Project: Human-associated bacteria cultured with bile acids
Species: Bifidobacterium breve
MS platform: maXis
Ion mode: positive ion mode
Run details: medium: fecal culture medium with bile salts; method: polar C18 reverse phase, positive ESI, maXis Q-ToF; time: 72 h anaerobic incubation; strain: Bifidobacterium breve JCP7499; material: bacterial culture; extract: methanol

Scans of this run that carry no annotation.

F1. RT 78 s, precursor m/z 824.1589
     Mass     Abund
===================
  118.975        44
  132.103        88
  203.139       210
  326.135        47
  540.021        49
  560.288        38
  622.029       999
  623.025       127
  624.029        76
  654.787        41

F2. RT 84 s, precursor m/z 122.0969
     Mass     Abund
===================
   77.038       679
   79.053       999
   81.036        81
   95.049       218
  102.054        58
  103.055       602
  104.056       100
  105.044        71
  105.070       926
  106.075       148

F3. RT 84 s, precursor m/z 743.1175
     Mass     Abund
===================
  105.069        98
  122.096       269
  136.062        31
  339.155        28
  446.541        31
  477.992        39
  539.999        37
  609.070        35
  622.028       999
  623.037       172

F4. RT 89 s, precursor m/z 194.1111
     Mass     Abund
===================
   86.990        74
   91.053       148
   96.044       122
  107.049       553
  135.043       999
  138.088        77
  155.142        76
  169.132       104
  177.101        91
  188.925       119

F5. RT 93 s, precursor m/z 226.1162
     Mass     Abund
===================
   84.080        58
   99.020        65
  117.933        87
  135.093        91
  141.067        58
  152.118       605
  178.094        93
  180.114       999
  181.118        78
  198.126       243

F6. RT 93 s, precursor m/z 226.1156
     Mass     Abund
===================
   96.048        26
  118.925        30
  122.096        48
  135.092        57
  152.118       413
  153.122        59
  180.113       999
  181.116        89
  198.126       145
  226.119       382

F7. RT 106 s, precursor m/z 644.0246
     Mass     Abund
===================
   84.080       657
  167.078       696
  177.099       841
  236.109       776
  384.170       999
  463.221       828
  565.208       683
  600.241       683
  602.030       999
  604.282       683

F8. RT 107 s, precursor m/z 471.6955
     Mass     Abund
===================
   86.058       288
  132.105       142
  155.083       153
  171.109       144
  173.098       149
  189.087       999
  198.130       149
  227.129       198
  242.113       164
  326.177       171

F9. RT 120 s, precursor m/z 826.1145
     Mass     Abund
===================
  188.071       232
  189.073        50
  205.099       136
  280.120        30
  539.995        55
  581.021        22
  622.027       999
  623.035       196
  650.963        24
  807.346        27

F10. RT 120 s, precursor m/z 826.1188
     Mass     Abund
===================
  146.059        28
  188.072       462
  189.073        65
  205.098        90
  540.009        29
  622.029       999
  623.031       132
  624.031        35

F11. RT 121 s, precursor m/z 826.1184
     Mass     Abund
===================
  188.071       309
  189.075        42
  205.097        90
  540.004        30
  622.029       999
  623.030       118

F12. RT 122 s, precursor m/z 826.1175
     Mass     Abund
===================
  159.092        23
  188.071       369
  189.074        64
  205.099       115
  206.100        20
  622.028       999
  623.034       159

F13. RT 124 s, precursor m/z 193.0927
     Mass     Abund
===================
   88.041       126
   98.098       111
  100.022       113
  105.961       126
  107.049       460
  122.065       150
  135.044       999
  146.948       105
  149.984       113
  170.916       111

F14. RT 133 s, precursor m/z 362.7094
     Mass     Abund
===================
   84.080       181
  127.086       999
  143.119       512
  152.058       244
  155.084       261
  171.112       396
  249.145       543
  255.149       349
  312.169       352
  329.193       206

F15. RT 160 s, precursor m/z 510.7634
     Mass     Abund
===================
   84.083       279
   86.095       281
  129.105       273
  146.059       286
  183.148       457
  188.072       999
  189.075       425
  205.097       370
  475.251       249
  509.176       196

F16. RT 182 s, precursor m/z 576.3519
     Mass     Abund
===================
   86.094       403
  183.152       303
  211.146       274
  231.172       559
  302.150       739
  331.194       288
  390.733       279
  404.729       999
  405.228       423
  447.282       360

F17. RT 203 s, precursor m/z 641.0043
     Mass     Abund
===================
   87.057       197
  136.079       205
  231.172       252
  311.080       216
  321.060       194
  333.062       999
  531.662       192
  540.004       189
  602.025       413
  622.029       189

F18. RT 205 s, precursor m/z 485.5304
     Mass     Abund
===================
  110.075       168
  156.078       164
  293.147       160
  311.081       210
  349.033       324
  355.042       154
  367.041       269
  385.049       999
  386.053       233
  387.044       149

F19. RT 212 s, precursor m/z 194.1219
     Mass     Abund
===================
  100.949        98
  107.050       667
  109.064        72
  118.919        76
  124.084        96
  135.045       999
  144.077        76
  145.993        90
  170.915       191
  190.953        98

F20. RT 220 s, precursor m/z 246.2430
     Mass     Abund
===================
   84.958       161
   88.075       129
  106.083       105
  120.079       137
  159.028       105
  165.006       110
  170.024       109
  172.073        99
  202.216       226
  246.245       999

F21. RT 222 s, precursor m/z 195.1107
     Mass     Abund
===================
   77.040       105
  107.050       557
  134.072       112
  135.045       999
  136.049       175
  136.941       133
  138.960       133
  147.962       112
  151.051       121
  169.130       172

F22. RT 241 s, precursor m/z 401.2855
     Mass     Abund
===================
  115.958       229
  126.989       146
  133.979       135
  149.060       107
  164.937       120
  187.056       116
  282.891       111
  289.912       118
  377.945       122
  401.290       999

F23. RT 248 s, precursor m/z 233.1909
     Mass     Abund
===================
  120.082       205
  133.098       157
  147.079       148
  150.106       116
  160.092       116
  174.047       130
  186.942       118
  205.020       127
  217.157       589
  233.191       999

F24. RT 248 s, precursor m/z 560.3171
     Mass     Abund
===================
  203.083        84
  281.095        87
  341.044        99
  350.086        91
  386.968        99
  413.273        90
  465.249       145
  466.257       104
  542.326       121
  560.325       999

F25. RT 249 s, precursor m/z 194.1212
     Mass     Abund
===================
   95.046        68
  102.947        78
  104.009        89
  107.050       968
  135.045       999
  136.047        73
  137.050        61
  170.916       118
  171.045        61
  188.924        57

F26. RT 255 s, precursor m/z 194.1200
     Mass     Abund
===================
   97.991       103
   98.984       107
  107.049       816
  108.053       101
  118.919       117
  135.044       999
  142.074       169
  150.995       134
  152.929        95
  194.117       334

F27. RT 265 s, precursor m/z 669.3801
     Mass     Abund
===================
  150.058       645
  216.068       328
  227.142       418
  262.075       307
  279.105       694
  295.204       321
  319.243       463
  337.255       999
  602.016       517
  622.027       529

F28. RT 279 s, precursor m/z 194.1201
     Mass     Abund
===================
  107.049       606
  118.946        69
  128.951        66
  135.045       999
  136.050       123
  138.960        89
  154.072        77
  162.079        67
  187.937        67
  188.924       108

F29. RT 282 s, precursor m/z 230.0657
     Mass     Abund
===================
   79.053       198
  118.943       189
  128.064       222
  136.936       134
  141.963       132
  151.010       136
  161.044       581
  168.083       139
  189.035       321
  230.063       999

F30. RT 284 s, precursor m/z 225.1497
     Mass     Abund
===================
   96.947       118
  113.960       124
  114.954       142
  136.932       154
  142.065       110
  160.900       114
  166.929       110
  195.102       168
  210.136       108
  225.148       999
